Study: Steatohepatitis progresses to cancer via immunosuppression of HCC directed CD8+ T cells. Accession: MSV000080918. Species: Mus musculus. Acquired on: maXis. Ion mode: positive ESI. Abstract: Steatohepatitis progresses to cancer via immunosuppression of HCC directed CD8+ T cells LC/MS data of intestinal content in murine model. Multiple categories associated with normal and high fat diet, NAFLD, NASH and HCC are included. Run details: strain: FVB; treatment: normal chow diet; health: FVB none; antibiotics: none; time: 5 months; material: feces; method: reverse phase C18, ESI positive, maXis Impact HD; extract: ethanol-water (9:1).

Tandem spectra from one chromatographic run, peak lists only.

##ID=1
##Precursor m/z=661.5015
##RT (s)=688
96.0767=0.017
125.0927=0.013
251.2051=0.016
264.2650=0.014
281.3178=0.019
282.2753=0.016
295.6963=0.014
321.2457=0.017
341.1973=0.015
365.2552=0.019
372.1769=0.015
382.2798=0.014
396.0515=0.013
445.3538=0.024
462.7291=0.022
496.2610=0.016
533.1245=0.015
541.8128=0.017
564.3330=0.013
577.4594=0.013
609.0847=0.020
640.5129=0.016
657.4598=0.019
658.4103=0.022
658.4549=0.020
658.5059=0.044
659.4813=0.067
661.5021=1.000

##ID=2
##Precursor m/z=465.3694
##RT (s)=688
127.1201=0.047
128.0846=0.037
162.9080=0.031
175.1524=0.055
209.0106=0.031
221.1890=0.032
241.1867=0.023
267.2304=0.048
279.2413=0.076
279.7332=0.050
322.0992=0.039
323.8207=0.037
339.2162=0.048
382.0970=0.043
389.3241=0.040
395.1658=0.031
423.2324=0.035
427.7022=0.037
435.3625=0.032
439.8451=0.026
444.3893=0.021
447.2911=0.043
451.3650=0.045
462.4330=0.026
463.2218=0.027
463.3521=0.353
465.3718=1.000

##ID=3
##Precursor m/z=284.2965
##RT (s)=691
83.0873=0.060
97.0994=0.041
97.1075=0.043
123.1198=0.049
132.0084=0.036
149.1337=0.031
150.9589=0.025
167.1461=0.044
170.0720=0.038
173.1102=0.041
182.9256=0.030
231.9044=0.017
238.9160=0.033
284.2939=1.000

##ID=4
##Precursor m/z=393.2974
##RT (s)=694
84.0793=0.044
124.0095=0.025
131.0889=0.046
137.1381=0.048
145.1046=0.081
149.0248=0.491
149.0606=0.058
149.1373=0.039
150.0251=0.056
167.0342=0.217
168.0407=0.099
168.9381=0.037
199.0827=0.048
238.0606=0.035
241.1958=0.070
255.2097=0.048
267.0566=0.052
279.1588=0.087
311.2787=0.039
315.1984=0.037
330.2703=0.037
333.2811=0.033
372.7462=0.041
378.0620=0.039
393.2940=1.000

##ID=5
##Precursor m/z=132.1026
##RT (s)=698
86.0961=0.886
132.1039=1.000

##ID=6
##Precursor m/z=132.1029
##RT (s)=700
86.0957=1.000
132.1016=0.659

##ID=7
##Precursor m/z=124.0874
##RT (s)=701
123.0825=0.020
124.0386=0.105
124.0620=0.027
124.0873=1.000

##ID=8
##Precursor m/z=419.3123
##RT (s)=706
120.0110=0.024
163.0613=0.034
175.1543=0.060
184.0763=0.094
204.0463=0.052
230.2078=0.049
249.0740=0.122
295.9782=0.049
301.1559=0.060
319.0694=0.041
331.2560=0.116
331.2825=0.049
350.1853=0.064
355.2596=0.043
393.9286=0.079
398.8872=0.047
399.1157=0.056
399.1735=0.030
399.3625=0.097
400.2157=0.039
401.3387=0.032
403.3529=0.052
404.2588=0.041
417.1885=0.039
417.2864=0.090
417.3290=0.058
417.3652=0.084
419.3100=1.000

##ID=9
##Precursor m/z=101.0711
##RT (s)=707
97.0107=0.120
101.0717=1.000

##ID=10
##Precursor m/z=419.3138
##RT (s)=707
187.1053=0.036
191.1537=0.069
214.9785=0.034
215.0264=0.047
231.1371=0.064
262.2623=0.056
326.2633=0.047
355.1318=0.041
377.1675=0.030
378.3422=0.058
381.1735=0.034
399.3608=0.071
404.7416=0.073
408.2451=0.062
415.2516=0.028
417.2654=0.041
417.2942=0.116
417.3421=0.052
417.7773=0.030
419.3143=1.000

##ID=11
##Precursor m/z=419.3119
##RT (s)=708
135.1193=0.073
155.0025=0.034
217.0279=0.062
225.1482=0.054
306.1019=0.042
315.1219=0.079
332.2605=0.056
332.3285=0.065
375.1049=0.059
400.3587=0.127
412.1552=0.059
416.3556=0.073
417.1891=0.068
417.2863=0.090
419.3122=1.000

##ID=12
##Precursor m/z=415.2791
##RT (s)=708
95.0422=0.083
99.1160=0.120
104.9924=0.394
109.1033=0.091
125.0975=0.104
137.0479=0.075
158.9861=0.100
159.1217=0.083
162.1378=0.137
200.9635=0.108
207.2137=0.071
221.1985=0.087
232.1419=0.129
243.1967=0.091
263.1832=0.129
285.2505=0.091
368.2431=0.079
397.3904=0.083
398.3535=0.129
413.2682=0.291
415.2741=1.000
